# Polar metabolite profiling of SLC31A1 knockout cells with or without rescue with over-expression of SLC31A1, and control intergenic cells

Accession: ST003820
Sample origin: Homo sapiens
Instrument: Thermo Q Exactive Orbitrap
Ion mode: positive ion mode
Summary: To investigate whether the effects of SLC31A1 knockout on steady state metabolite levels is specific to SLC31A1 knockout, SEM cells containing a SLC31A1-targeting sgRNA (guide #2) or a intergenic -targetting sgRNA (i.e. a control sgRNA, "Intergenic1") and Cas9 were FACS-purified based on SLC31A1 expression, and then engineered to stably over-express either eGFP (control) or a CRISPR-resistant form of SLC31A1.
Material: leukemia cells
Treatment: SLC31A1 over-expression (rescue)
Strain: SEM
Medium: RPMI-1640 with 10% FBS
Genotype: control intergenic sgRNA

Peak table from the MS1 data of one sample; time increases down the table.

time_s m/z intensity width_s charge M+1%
845 706.084 1.9e5 42 - -
847 175.125 1.5e6 29 - -
847 197.101 1.1e6 19 - -
847 175.059 5.0e5 21 - -
847 175.106 5.0e5 21 - -
847 113.071 4.9e5 47 - -
847 219.109 4.5e5 18 - -
847 185.134 2.8e5 26 - -
847 122.084 2.7e5 19 - -
847 248.197 2.3e5 58 - -
847 988.648 2.0e5 28 - -
847 440.944 1.8e5 18 - -
848 83.060 2.6e6 15 - -
848 175.111 2.0e6 23 - -
848 175.182 5.8e5 16 - -
848 117.139 3.0e5 269 - -
850 177.122 1.2e6 23 - -
850 175.131 5.7e5 18 - -
850 219.083 4.2e5 23 - -
850 175.104 3.4e5 16 - -
850 175.136 2.7e5 11 - -
850 207.109 2.4e5 21 - -
850 175.146 2.0e5 32 - -
850 131.129 1.9e5 26 - -
850 75.076 1.7e5 18 - -
852 175.109 1.0e6 23 - -
852 70.065 7.3e5 26 - -
852 175.056 5.9e5 15 - -
852 157.108 4.7e5 26 - -
852 138.105 4.5e5 15 - -
852 167.104 4.1e5 23 - -
852 155.107 3.7e5 451 - -
852 386.207 2.4e5 13 - -
852 174.088 2.2e5 36 - -
852 175.098 2.1e5 26 - -
852 117.074 1.8e5 21 - -
852 131.162 1.8e5 454 - -
853 175.134 3.3e5 28 - -
853 187.131 2.8e5 24 - -
855 175.129 8.9e5 26 - -
855 779.702 3.9e5 8 - -
855 185.138 2.0e5 18 - -
856 112.087 4.1e5 62 - -
858 138.105 4.8e5 11 - -
860 130.159 1.4e6 8 - -
860 710.508 1.9e5 8 - -
863 709.792 2.9e5 6 - -
863 145.108 2.4e5 34 - -
868 146.092 2.1e5 140 - -
869 127.098 2.4e6 41 1 6
869 136.103 4.8e5 39 - -
871 252.163 3.0e5 18 2 25
874 189.135 2.1e6 20 1 7
886 88.076 1.5e6 41 - -
889 89.071 2.0e5 60 - -
895 83.060 1.9e6 160 - -
904 89.107 1.9e6 117 - -
912 104.071 1.8e6 181 - -
925 257.933 7.9e5 21 - -
925 284.197 4.3e5 173 - -
925 141.139 3.3e5 214 - -
925 262.888 2.3e5 21 - -
925 284.870 2.1e5 23 - -
925 98.096 2.0e5 459 - -
931 147.076 5.1e5 31 - -
933 128.107 3.4e5 446 - -
933 116.045 2.5e5 36 - -
935 158.165 2.1e6 101 - -
935 115.123 1.1e6 193 - -
936 113.107 2.6e6 136 - -
936 173.117 1.9e5 183 - -
944 159.168 1.9e5 105 - -
951 117.066 1.4e6 54 - -
951 414.006 2.8e5 453 - -
956 88.076 1.7e6 159 - -
956 87.092 1.3e6 274 - -
956 177.087 8.1e5 36 1 8
956 140.082 4.5e5 39 - -
956 99.055 3.7e5 54 - -
956 159.076 3.6e5 39 - -
977 261.121 2.5e5 173 - -
979 217.191 1.9e5 321 - -
982 130.159 1.6e6 199 - -
984 172.133 2.2e6 449 1 11
984 187.144 3.5e5 449 - -
989 176.103 3.1e5 28 - -
992 111.092 1.6e6 64 - -
995 145.170 1.8e5 382 - -
1015 128.953 1.6e6 54 - -
1015 445.978 1.7e5 196 - -
1020 163.071 2.8e5 29 - -
1021 75.055 3.0e5 38 - -
1025 198.001 2.0e5 188 - -
1026 128.953 1.8e6 7 - -
1030 374.904 2.5e5 103 1 16
1031 143.040 8.3e5 185 - -
1033 217.107 5.4e5 389 - -
1035 128.953 2.0e6 11 - -
1035 197.017 2.3e5 186 - -
1039 105.066 1.2e6 28 1 4
